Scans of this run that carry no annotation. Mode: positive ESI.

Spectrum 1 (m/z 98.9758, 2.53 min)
m/z | intensity
:--- | :---
99.2993 | 2
99.2049 | 1
98.9759 | 100
98.0600 | 4

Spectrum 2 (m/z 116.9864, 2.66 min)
m/z | intensity
:--- | :---
116.9856 | 41
114.0261 | 11
113.9614 | 5
98.9754 | 100

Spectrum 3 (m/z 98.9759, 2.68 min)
m/z | intensity
:--- | :---
98.9757 | 100
98.0556 | 3
97.9652 | 2

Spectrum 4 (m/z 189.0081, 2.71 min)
m/z | intensity
:--- | :---
189.0057 | 97
181.0304 | 23
179.0427 | 17
171.0066 | 18
167.9934 | 27
164.0308 | 26
161.0178 | 17
144.9590 | 19
143.0020 | 16
142.9608 | 19
139.0219 | 16
130.9935 | 19
129.0061 | 21
120.9745 | 17
118.9650 | 24
116.9873 | 79
100.9829 | 15
98.9757 | 100

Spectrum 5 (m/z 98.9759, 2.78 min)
m/z | intensity
:--- | :---
99.2812 | 1
98.9755 | 100

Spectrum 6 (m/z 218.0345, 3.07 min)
m/z | intensity
:--- | :---
198.9791 | 8
195.0192 | 59
194.0321 | 9
177.0095 | 100
175.9769 | 9
174.9847 | 12
169.1081 | 11
158.9983 | 29
158.0157 | 8
156.9859 | 11
155.0778 | 13
149.9890 | 10
140.0027 | 13
137.0021 | 9
132.9579 | 8
116.9875 | 20
99.9793 | 8
98.9769 | 54

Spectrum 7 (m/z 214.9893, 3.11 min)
m/z | intensity
:--- | :---
214.9882 | 9
209.9840 | 39
207.1413 | 15
195.0806 | 12
194.0388 | 11
192.9880 | 29
191.9956 | 25
191.9724 | 21
182.0483 | 11
174.9714 | 14
173.9838 | 71
155.9729 | 36
154.9332 | 17
150.9683 | 21
142.9531 | 19
141.9583 | 10
132.9593 | 100
81.0712 | 9

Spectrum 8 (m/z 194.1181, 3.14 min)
m/z | intensity
:--- | :---
194.1186 | 100
179.1049 | 9
174.9965 | 7
174.0550 | 6
171.9921 | 11
169.9517 | 7
167.0282 | 5
154.9875 | 8
154.9605 | 10
153.0064 | 6
152.9373 | 8
151.0198 | 6
149.0188 | 8
135.0436 | 30
132.9630 | 6
130.9642 | 5
117.9976 | 6
98.9751 | 8

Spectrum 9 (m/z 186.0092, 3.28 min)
m/z | intensity
:--- | :---
181.0305 | 15
181.0079 | 14
176.0203 | 10
173.9916 | 18
163.0200 | 34
162.0085 | 14
158.0134 | 26
157.9892 | 10
155.0291 | 10
151.0749 | 24
146.0116 | 13
145.0064 | 12
140.0018 | 51
126.9808 | 13
116.9884 | 24
98.9763 | 100
93.0368 | 11
84.9621 | 11

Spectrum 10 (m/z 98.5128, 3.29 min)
m/z | intensity
:--- | :---
96.0104 | 100
95.9899 | 50
91.9990 | 41
90.9535 | 42
87.0078 | 39
79.0205 | 18
78.9906 | 17

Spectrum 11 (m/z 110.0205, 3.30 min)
m/z | intensity
:--- | :---
108.0201 | 12
104.0369 | 14
99.9504 | 12
99.0159 | 15
90.0001 | 11
87.0042 | 100

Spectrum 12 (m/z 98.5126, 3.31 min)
m/z | intensity
:--- | :---
96.0096 | 100
87.0054 | 42
77.9970 | 46

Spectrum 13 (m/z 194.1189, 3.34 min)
m/z | intensity
:--- | :---
194.1185 | 100
191.0284 | 8
189.9926 | 10
187.9774 | 13
177.1085 | 11
175.0200 | 5
171.9894 | 10
167.0328 | 10
156.0432 | 9
154.0588 | 8
153.9782 | 8
152.9939 | 10
149.0139 | 10
147.9771 | 8
135.0480 | 7
135.0045 | 7
132.0390 | 11
107.0151 | 9

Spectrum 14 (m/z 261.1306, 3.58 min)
m/z | intensity
:--- | :---
261.1290 | 100
259.1547 | 7
249.0426 | 7
237.9613 | 14
237.0256 | 20
220.1178 | 8
218.0372 | 7
217.9160 | 8
215.0302 | 8
200.0264 | 10
195.0195 | 24
193.0349 | 7
187.0792 | 8
177.0068 | 25
158.9975 | 32
134.9993 | 10
116.9858 | 10
98.9772 | 17

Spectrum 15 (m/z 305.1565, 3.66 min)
m/z | intensity
:--- | :---
305.1556 | 100
303.3688 | 15
303.1057 | 15
300.9132 | 10
286.2318 | 12
285.1235 | 13
283.0348 | 12
265.9590 | 15
260.9455 | 10
247.0502 | 10
244.9072 | 11
230.9701 | 10
227.2020 | 10
217.0736 | 10
213.9955 | 12
200.1671 | 10
191.9651 | 10
154.9976 | 10

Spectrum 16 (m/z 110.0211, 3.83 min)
m/z | intensity
:--- | :---
107.0187 | 20
99.0142 | 18
97.0146 | 20
96.9990 | 15
96.0095 | 53
87.0047 | 100
86.0099 | 22
78.9995 | 17
77.9958 | 26
77.0029 | 24

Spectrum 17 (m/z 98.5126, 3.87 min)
m/z | intensity
:--- | :---
96.0096 | 51
87.0049 | 100

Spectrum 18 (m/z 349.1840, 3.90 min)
m/z | intensity
:--- | :---
349.1880 | 100
343.9244 | 7
339.1112 | 9
310.9850 | 11
303.0734 | 8
297.0259 | 8
293.9086 | 7
290.9485 | 6
282.1422 | 7
281.0168 | 10
247.0163 | 7
246.9187 | 8
220.9631 | 6
205.8730 | 9
200.9859 | 7
183.9164 | 7
164.9842 | 8
153.0227 | 11

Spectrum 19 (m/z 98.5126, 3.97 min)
m/z | intensity
:--- | :---
98.5129 | 100
96.5114 | 15
90.9511 | 11
90.1584 | 6
87.0036 | 54

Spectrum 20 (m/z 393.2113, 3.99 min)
m/z | intensity
:--- | :---
393.2151 | 100
391.2496 | 11
390.9878 | 9
371.2139 | 16
362.9455 | 15
352.3420 | 7
346.9917 | 14
315.0658 | 15
304.0435 | 15
290.8672 | 8
283.9758 | 14
275.8945 | 13
240.8718 | 8
214.9598 | 10
210.9034 | 9
194.9608 | 11
175.0228 | 14
149.0247 | 25

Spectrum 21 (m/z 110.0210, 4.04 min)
m/z | intensity
:--- | :---
99.9470 | 14
99.0134 | 55
96.0079 | 15
95.9891 | 11
90.9876 | 10
87.0042 | 100
82.9981 | 7
81.9980 | 6
78.0000 | 18

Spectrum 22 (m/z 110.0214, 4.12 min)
m/z | intensity
:--- | :---
99.0141 | 27
96.0117 | 22
87.0042 | 100
86.0048 | 18
82.0138 | 7
77.9990 | 18

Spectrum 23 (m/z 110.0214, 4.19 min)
m/z | intensity
:--- | :---
99.9491 | 17
96.0109 | 49
95.0306 | 17
95.0061 | 8
92.0537 | 15
90.0093 | 17
89.0123 | 14
87.0055 | 100
77.9980 | 13

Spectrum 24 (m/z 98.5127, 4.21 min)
m/z | intensity
:--- | :---
98.5117 | 100
96.0082 | 23
87.0046 | 71

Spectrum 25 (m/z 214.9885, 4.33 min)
m/z | intensity
:--- | :---
214.9857 | 12
209.9886 | 12
193.9785 | 12
193.0040 | 16
192.9811 | 19
191.9716 | 100
183.0189 | 18
174.9893 | 19
173.9905 | 16
173.9625 | 41
172.9783 | 18
172.9534 | 14
155.9834 | 12
150.9671 | 38
149.9379 | 14
142.9552 | 15
131.9727 | 13
84.9591 | 22

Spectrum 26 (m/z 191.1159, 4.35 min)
m/z | intensity
:--- | :---
191.1156 | 100
173.0440 | 8
167.9729 | 14
164.1069 | 12
150.9617 | 9
146.0283 | 7
142.9511 | 7
132.9550 | 4
125.0730 | 18

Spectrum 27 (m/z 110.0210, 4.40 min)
m/z | intensity
:--- | :---
107.9509 | 9
100.0266 | 19
99.9499 | 10
99.0120 | 17
96.0103 | 51
95.0121 | 42
87.0041 | 100
82.9986 | 10

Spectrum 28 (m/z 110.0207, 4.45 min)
m/z | intensity
:--- | :---
106.1029 | 5
105.0136 | 5
100.0137 | 9
99.9455 | 16
99.0128 | 60
98.1237 | 10
98.0159 | 13
97.0094 | 14
96.0100 | 73
95.0117 | 9
87.0031 | 100
86.0089 | 14
82.9982 | 15

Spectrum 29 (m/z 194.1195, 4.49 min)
m/z | intensity
:--- | :---
194.1171 | 100
174.9727 | 8
171.9953 | 22
169.9694 | 10
168.9826 | 8
164.9884 | 8
162.9459 | 9
161.0779 | 16
139.0085 | 12
137.0966 | 7
136.0461 | 12
135.0470 | 23
133.9727 | 11
130.9992 | 9
123.0777 | 10
110.9848 | 10
99.9893 | 11
77.0359 | 14

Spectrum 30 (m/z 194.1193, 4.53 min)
m/z | intensity
:--- | :---
194.1190 | 100
192.0161 | 9
191.0002 | 10
175.0907 | 11
165.0068 | 7
159.0015 | 9
157.0157 | 7
156.0041 | 10
154.9678 | 6
151.1021 | 9
136.9197 | 9
135.0431 | 12
123.0851 | 6
123.0407 | 6
117.0614 | 10
116.9911 | 9
107.9295 | 7
98.9862 | 7

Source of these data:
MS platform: maXis
Run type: blank
Data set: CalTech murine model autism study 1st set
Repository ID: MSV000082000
